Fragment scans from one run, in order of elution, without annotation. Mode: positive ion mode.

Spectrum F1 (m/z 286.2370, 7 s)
59.0641:10
71.0874:3
79.0544:3
81.0694:4
88.1143:6
95.0867:3
121.1038:3
123.0807:3
133.1006:3
135.0769:3
135.1187:3
141.1266:5
149.1302:3
155.1407:6
159.1178:4
191.1393:3
191.1768:3
205.1947:3
215.1759:10
223.2054:5
233.1901:10
251.1994:66
251.2379:4
269.1294:3
269.1730:4
269.2093:100
269.2433:11
286.2378:48

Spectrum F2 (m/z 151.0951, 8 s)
65.0403:12
89.0628:14
105.0685:15
109.0783:16
123.0781:4
123.0953:4
134.0944:36
134.1029:13
151.0941:100

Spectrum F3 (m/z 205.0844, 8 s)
55.0556:15
58.0723:35
84.9956:18
88.1181:19
96.0861:20
98.9776:26
100.1176:20
103.0067:20
105.0338:14
118.0904:33
118.1197:22
123.0726:37
123.0875:7
124.0823:22
152.1119:33
160.1111:25
169.9616:30
170.0847:43
170.1201:43
187.0441:100
187.9815:9
187.9966:9
188.0047:27
188.0962:82

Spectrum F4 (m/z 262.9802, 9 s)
82.9968:19
83.0072:2
86.0981:5
88.1161:5
101.0093:28
101.9490:4
104.9938:31
119.0184:6
121.0254:3
125.0479:2
132.1375:35
143.0140:12
143.0283:6
143.0571:42
161.0295:3
162.0043:23
168.0719:7
180.9718:3
203.0773:17
203.1122:45
218.1838:4
222.1071:2
245.1122:4
262.9787:100

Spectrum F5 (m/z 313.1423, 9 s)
59.0635:7
59.0741:1
65.0415:4
84.0834:1
91.0547:59
91.0852:1
93.0693:1
110.0583:2
121.0223:1
121.0291:4
149.0212:100
205.0820:35
239.0678:8
278.2248:6
295.2327:2
296.1525:6
296.2036:6
296.2302:21
313.1427:42

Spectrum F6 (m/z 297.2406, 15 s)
59.0629:7
83.0943:4
93.0678:6
149.0213:25
150.0225:10
155.0742:4
155.1207:4
169.1587:7
183.1342:8
196.1059:8
196.1464:7
210.1601:6
214.1527:10
214.9479:12
233.2303:8
237.0087:5
255.1354:11
255.1634:4
256.2648:5
261.2177:19
265.0166:5
279.0124:4
279.2326:52
280.1634:11
280.1961:10
280.2275:11
281.0601:5
297.2396:100

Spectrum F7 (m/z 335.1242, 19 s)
88.1092:4
98.9713:11
149.0174:17
154.9271:2
214.9420:7
215.0376:2
252.1164:3
256.9548:100
274.9296:4
274.9612:5
300.1537:5
317.0085:15
318.0404:6

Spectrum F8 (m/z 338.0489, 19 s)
71.0366:14
73.0332:3
88.0614:16
90.0570:4
105.0863:5
124.0365:4
126.0325:2
141.0595:4
143.0570:2
177.0360:100
179.0328:98
194.0626:5
196.0605:4
230.0372:7
232.0353:13
283.0401:5
285.0359:22
302.0171:2
336.0403:2
338.0444:1

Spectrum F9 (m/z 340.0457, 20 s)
71.0390:14
73.0360:7
88.0649:14
90.0616:7
105.0913:3
107.0868:2
124.0424:2
126.0383:2
141.0663:2
143.0638:2
177.0426:36
179.0398:100
181.0366:39
194.0722:1
196.0649:5
198.0633:2
232.0423:10
234.0409:7
285.0468:9
287.0447:16
338.0486:2
340.0424:4

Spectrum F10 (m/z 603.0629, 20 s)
177.0426:35
179.0399:25
230.0459:10
283.0527:25
284.0468:10
285.0483:45
336.0532:100
337.0515:38
338.0478:91
389.0565:23
390.0536:24
390.0734:11
391.0520:56
427.2586:8
442.0457:19
443.0543:39
444.0514:50
444.0722:28
469.5685:23
470.5623:53
495.0654:14
497.0572:42
522.5574:10
523.5548:10
549.0522:11
550.0662:58
585.2310:29
586.2209:9

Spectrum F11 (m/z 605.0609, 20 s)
177.0436:17
179.0431:10
232.0401:9
283.0449:13
285.0300:11
285.0461:42
287.0400:21
336.0548:37
337.0546:15
338.0482:100
339.0494:23
340.0474:32
342.0421:16
389.0500:11
391.0516:58
392.0412:10
392.0585:9
393.0493:22
444.0558:66
445.0531:45
446.0471:48
471.5517:41
497.0636:12
499.0438:19
499.0734:10
525.5535:12
551.0640:24
552.0479:28

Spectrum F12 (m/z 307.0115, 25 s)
112.8940:3
114.8912:1
120.9632:1
136.9329:1
150.9748:1
166.9483:4
167.0832:3
188.0701:2
207.0122:1
208.0145:1
208.9749:3
209.0138:1
209.0499:1
225.0523:2
225.0752:1
225.1197:1
230.0740:1
238.0810:1
247.0406:1
247.0703:1
247.0862:1
250.9947:1
290.1076:1
290.1659:1
307.0101:100

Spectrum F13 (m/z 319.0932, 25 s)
94.9296:1
136.9388:11
138.9379:18
160.9025:1
218.9425:4
220.8993:1
220.9408:10
233.0348:1
234.9156:1
236.9141:5
237.0308:1
274.9129:1
319.0932:100

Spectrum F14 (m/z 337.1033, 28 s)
96.9313:1
112.8934:3
136.9379:2
176.8723:2
178.8672:2
201.0428:2
236.9157:3
238.1156:1
238.9109:2
238.9252:1
239.0667:2
250.8651:1
254.8534:2
255.0196:3
255.0692:2
255.0889:2
255.1071:3
277.0338:1
277.0826:2
279.0922:5
283.1681:1
292.8945:3
292.9170:1
301.0430:1
302.1804:1
309.2293:2
319.2354:2
337.1035:100

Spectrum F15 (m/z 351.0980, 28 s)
104.9893:3
112.8949:5
114.8901:1
136.9387:3
171.9775:1
187.0000:3
219.1677:2
252.9150:4
253.0838:1
253.1200:5
253.1658:1
268.0945:2
268.8284:3
268.9961:7
269.0677:4
269.1231:4
283.0409:3
291.0374:6
291.0759:4
291.1002:3
291.1365:3
297.1984:2
315.1858:1
316.1299:1
316.2052:1
333.2137:4
334.2112:2
351.1006:100

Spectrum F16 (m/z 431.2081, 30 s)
114.8945:7
119.0861:15
129.0524:12
133.0639:100
135.0805:9
136.9384:20
219.1755:6
234.9123:30
267.0774:30
279.1193:30
297.1302:99
332.8877:11
333.0287:6
333.0912:8
333.1101:12
333.1395:8
333.1808:12
335.2242:6
349.0950:6
349.1299:19
371.0073:10
371.0587:18
371.1382:16
371.2107:6
392.9657:7
396.3055:12
413.2391:6
414.1955:9

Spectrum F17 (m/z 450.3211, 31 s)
119.0861:4
133.0656:8
134.0684:4
219.1751:4
226.9904:4
227.1769:4
239.1753:3
245.1413:3
278.1815:5
297.1329:4
298.1409:6
299.1379:9
321.2560:9
339.2695:22
349.1753:3
368.1686:4
389.9688:3
390.1507:8
394.0853:7
414.2985:100
415.2415:5
415.2927:4
415.3303:7
432.3086:22
433.1551:35
433.2146:13
433.3036:3
450.3149:58

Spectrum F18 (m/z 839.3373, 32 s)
425.1344:40
453.1646:100
839.3356:12

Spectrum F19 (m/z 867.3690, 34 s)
451.7221:2
453.1647:100
454.3943:1
454.8810:15
867.3640:13

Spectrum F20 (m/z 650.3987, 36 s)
119.0865:3
203.1393:1
219.1737:49
234.1861:1
236.1312:1
281.1412:1
295.1233:1
415.2081:15
432.2365:2
437.1906:2
438.1858:1
453.1650:3
454.1658:6
456.1638:1
648.3071:2
650.3994:100

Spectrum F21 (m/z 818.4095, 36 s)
105.0713:1
119.0856:10
135.0807:3
267.1221:2
281.1370:5
295.1151:1
387.1785:25
397.1995:1
404.2039:14
415.2090:100
432.2356:52
818.4043:32

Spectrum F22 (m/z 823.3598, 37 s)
409.1616:21
437.1917:100
453.1660:12
823.3648:39

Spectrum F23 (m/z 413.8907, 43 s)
69.0369:5
107.0844:11
111.0410:4
117.0690:2
119.0854:60
133.0677:25
134.0682:23
135.0800:29
261.1153:29
263.1294:100
397.1904:41
397.2227:8

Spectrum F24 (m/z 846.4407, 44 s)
119.0859:11
135.0808:4
281.1378:11
295.1170:3
397.2000:3
413.8854:1
415.2085:100
432.2352:34
846.4353:13

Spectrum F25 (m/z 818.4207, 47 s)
119.0861:5
135.0809:1
281.1371:4
331.1294:10
387.1910:100
404.2163:33
415.2100:57
416.2124:2
432.2366:22
801.3922:4
818.4191:40

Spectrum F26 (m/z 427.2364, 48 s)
59.0638:25
59.0880:1
89.0585:1
222.1518:1
223.1734:1
284.1767:1
363.3328:1
367.1819:1
374.2732:1
391.3224:2
392.2943:2
409.2959:1
409.3297:1
410.3185:3
427.2340:100

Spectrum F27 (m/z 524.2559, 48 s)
223.1671:1
331.1294:10
339.0374:2
377.0911:4
387.1902:7
394.0855:1
395.1000:17
433.1534:6
450.1502:2
451.1618:100
471.3457:1
489.3528:1
507.2229:7
507.3639:1
524.2556:23

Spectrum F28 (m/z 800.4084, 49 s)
119.0860:9
135.0809:3
281.1374:5
295.1199:1
313.1190:8
369.1813:44
386.2074:27
397.2011:3
414.2251:2
415.2097:100
432.2357:37
453.1645:1
454.1659:1
800.4073:32

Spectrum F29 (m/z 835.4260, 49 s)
287.1443:2
419.1837:2
420.2004:4
421.2166:100
437.1912:38
453.1654:2

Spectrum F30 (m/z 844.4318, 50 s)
119.0862:8
133.0651:4
135.0808:2
263.1282:10
279.1220:20
281.1382:8
295.1146:2
395.1822:6
397.1945:3
413.1937:59
415.2100:100
428.1530:1
429.2350:5
430.2199:22
430.2644:3
430.3107:1
432.2350:32
437.1888:6
438.1917:8
439.2392:1
446.2516:2
453.1641:5
454.1592:4
454.1815:2
460.2668:5
474.2744:1
782.2045:2
844.4206:45

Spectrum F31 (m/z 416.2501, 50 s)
69.0366:1
83.0514:1
91.0561:2
107.0870:3
108.0902:2
117.0706:2
119.0865:100
120.0899:58
129.0553:2
133.0653:6
134.0686:3
135.0811:14
136.0848:8
147.0656:2
185.0954:2
227.0461:2
281.1376:4
282.1418:7
287.0670:4
295.1158:1
296.1197:2
343.1299:25
398.2031:3
399.1942:32

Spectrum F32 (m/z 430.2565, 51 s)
88.1141:34
105.0715:2
111.0455:5
115.0757:4
119.0860:9
120.0901:2
129.0551:3
133.0651:84
133.1003:2
134.1057:2
135.0815:2
151.0755:6
159.0799:1
251.1287:14
263.1277:31
279.1231:69
314.1218:1
349.3103:4
370.1869:2
370.2274:1
377.2778:1
377.3134:2
385.2060:4
395.1846:16
395.3004:2
395.3189:4
413.1945:100
413.3235:2

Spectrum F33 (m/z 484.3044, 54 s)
88.0773:2
88.1136:39
100.1139:2
119.0847:1
217.1915:1
231.2185:1
251.1270:1
273.2578:1
277.2074:1
291.2351:1
305.2483:1
319.2582:1
333.2868:1
347.2641:1
367.2853:1
371.3232:1
385.3465:2
387.3259:1
389.3412:5
395.3385:1
397.2087:1
403.3572:12
413.3376:12
431.3496:22
449.3594:15
466.3705:1
467.3702:16
484.3033:100

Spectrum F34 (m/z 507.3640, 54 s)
74.0993:1
111.0934:5
223.1290:2
331.1132:1
331.1314:3
335.2580:2
337.2249:2
339.2513:14
345.2406:2
363.2422:1
373.2708:1
377.0930:3
387.1892:2
387.2184:1
395.1002:5
395.1180:1
409.1130:1
415.2234:1
425.1385:1
433.1532:2
447.2186:1
448.1842:2
451.1629:17
454.3490:3
472.3365:1
489.3512:4
490.3693:2
507.3612:100

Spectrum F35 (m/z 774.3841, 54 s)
119.0862:10
135.0807:3
163.0753:10
281.1356:7
295.1180:2
343.1576:9
360.1809:9
360.2552:1
397.2024:2
413.8939:3
415.2103:100
432.2383:38
437.1822:1
774.3763:8

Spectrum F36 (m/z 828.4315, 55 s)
119.0850:19
135.0807:3
159.1156:2
207.1035:1
247.1350:2
263.1263:19
281.1387:4
372.3138:5
397.2001:100
399.1896:1
413.2064:2
413.8929:2
414.2254:100
415.2104:72
416.2479:1
427.2107:1
432.2382:47
437.1856:2
438.1971:3
444.2388:2
444.2596:2
454.1775:1
460.2787:3
828.4258:56

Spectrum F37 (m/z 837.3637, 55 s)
406.1580:1
415.2104:2
422.2132:2
422.2415:2
423.1540:65
423.2076:2
432.2437:1
437.1949:5
438.1942:3
438.2120:1
439.2021:3
453.1663:100
495.2127:32
837.3640:27

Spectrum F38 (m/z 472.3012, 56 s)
74.0991:26
88.0778:14
88.1133:100
119.0840:12
133.0655:17
153.0900:8
159.1153:6
251.1273:5
295.2299:9
303.1613:31
303.2362:5
321.1641:15
321.2513:6
335.2422:6
365.3102:6
371.2106:5
373.3479:6
385.2116:6
391.3484:7
412.1098:18
419.3456:27
427.2047:17
437.2278:30
437.3160:7
437.3479:20
455.3050:11
455.3380:26
455.3683:12

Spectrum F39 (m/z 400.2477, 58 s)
83.0514:1
88.0769:4
88.1133:100
119.0868:8
120.0888:1
133.0644:27
145.1018:1
157.1010:4
159.1167:10
169.1029:3
187.1107:17
233.1159:34
237.1652:1
239.1303:4
249.1105:3
271.1540:1
288.0796:1
299.1461:2
300.1672:1
333.2353:2
337.1795:5
343.1295:2
344.1334:6
382.3083:1
383.1862:10
383.2615:2
400.2434:67

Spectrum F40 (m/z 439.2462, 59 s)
111.0458:5
117.0704:2
119.0856:100
129.0450:2
133.0651:20
133.0999:2
211.1076:3
223.1614:3
245.1130:2
251.1899:3
261.1096:57
305.1749:10
319.1507:3
319.1575:3
338.1994:2
357.1863:2
361.3006:3
368.3013:2
379.1852:3
379.2049:4
385.3086:6
386.3166:7
403.3138:2
403.3232:3
404.3295:3
421.3101:3
421.3419:8
439.2467:91

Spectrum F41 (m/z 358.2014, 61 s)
59.0619:3
88.1123:2
91.0553:4
137.1319:2
145.0983:2
149.0233:12
152.0631:2
165.0696:3
173.1331:4
191.1376:2
205.0858:9
228.0958:2
239.0706:3
253.1474:2
256.9615:17
285.1170:3
295.2231:3
309.2041:6
309.2431:2
313.1406:27
323.2298:2
323.2586:5
341.0927:64
341.1797:4
341.2255:6
341.2710:2
341.2956:2
358.2006:100

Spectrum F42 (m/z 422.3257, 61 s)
85.0288:3
107.0844:1
109.1003:1
119.0862:1
149.0559:1
171.1131:2
175.0196:1
195.1199:1
211.1461:1
211.2045:1
231.0799:1
288.1498:1
293.0318:4
321.2374:1
349.0936:12
359.3001:1
362.2924:1
369.2722:1
376.3144:1
387.2867:2
405.1527:15
405.2810:1
405.2980:1
422.3217:100

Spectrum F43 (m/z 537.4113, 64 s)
105.0685:6
187.1472:6
223.1707:13
224.1696:8
277.2106:11
278.2190:7
331.2573:7
369.2763:7
389.3389:13
390.2612:9
393.0880:6
394.0904:10
400.1893:11
405.3012:8
406.3000:12
449.1432:10
450.1512:16
455.1690:15
466.3807:11
477.2823:10
483.3610:8
484.3833:20
501.3883:27
502.3924:72
519.4022:53
520.2381:47
520.3985:35
537.4178:100

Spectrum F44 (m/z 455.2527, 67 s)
59.0639:44
119.0883:1
335.1930:1
366.3123:1
377.0087:1
384.2971:1
395.1611:1
395.2018:1
397.1810:1
397.2161:1
401.3311:3
402.2986:1
419.2014:1
419.3127:1
419.3444:1
419.3636:1
437.3441:2
437.4081:1
438.3428:1
438.4249:1
455.2517:100

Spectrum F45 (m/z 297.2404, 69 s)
57.0717:6
109.1013:3
123.1237:4
131.0872:4
133.0635:3
133.0983:2
135.1136:2
139.1080:2
149.0228:100
149.1329:2
150.0260:89
154.0917:3
155.1473:3
159.1156:2
161.1345:3
163.1538:3
183.1341:3
205.0849:9
206.0878:20
255.1577:2
261.2199:9
265.2122:5
267.1392:5
279.1542:6
279.2289:40
280.1621:65
281.0482:3
297.2419:50

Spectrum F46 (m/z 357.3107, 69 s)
59.0643:73
88.1111:8
129.0599:13
134.0624:7
157.1048:5
171.1152:8
172.1188:11
188.1163:6
189.1291:7
190.1295:4
205.1233:9
227.0461:9
228.0506:6
256.9660:7
280.1915:5
284.1131:14
297.0035:7
321.2430:17
322.2317:6
322.2481:4
339.1870:8
339.2447:6
339.2657:5
339.2864:11
340.1752:28
340.2346:17
340.2822:4
357.3068:100

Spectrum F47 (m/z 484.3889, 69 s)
88.1129:9
89.0612:3
133.0864:3
184.0707:6
185.0760:3
186.0780:5
263.2360:3
279.2289:3
281.2488:3
291.2278:5
293.2530:3
303.2307:3
317.2467:3
319.2248:3
327.1964:5
337.2402:3
385.3467:3
389.3425:8
395.3301:4
403.3603:31
407.3531:4
413.3415:24
421.3661:16
431.3517:53
449.3606:51
466.3435:3
467.3677:100
484.3858:77

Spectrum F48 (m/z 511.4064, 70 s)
59.0648:8
97.0782:8
133.1047:4
135.1205:3
143.1554:4
159.1183:3
233.0808:7
279.2285:5
305.2670:4
306.2569:7
315.2807:4
328.2859:7
331.2513:4
344.2655:6
377.1733:4
404.3436:4
416.3528:7
430.3806:8
440.3548:14
440.3756:13
458.3650:37
475.3789:15
476.3308:4
476.3764:59
493.3943:36
494.3942:63
494.4272:4
511.4049:100

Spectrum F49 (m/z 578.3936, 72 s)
104.1073:2
184.0725:16
451.1646:1
502.3267:7
520.3370:100
578.3893:16

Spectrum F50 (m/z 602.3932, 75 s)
104.1074:2
184.0728:12
526.3262:5
544.3378:100
602.3918:14

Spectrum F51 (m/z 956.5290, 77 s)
424.3423:1
483.2476:6
516.2978:1
520.3356:3
540.5861:1
542.3203:100
544.3401:1
956.5234:24

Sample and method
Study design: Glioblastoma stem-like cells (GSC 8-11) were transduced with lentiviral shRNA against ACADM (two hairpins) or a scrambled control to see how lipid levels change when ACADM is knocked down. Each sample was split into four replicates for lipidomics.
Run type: pooled QC
Title: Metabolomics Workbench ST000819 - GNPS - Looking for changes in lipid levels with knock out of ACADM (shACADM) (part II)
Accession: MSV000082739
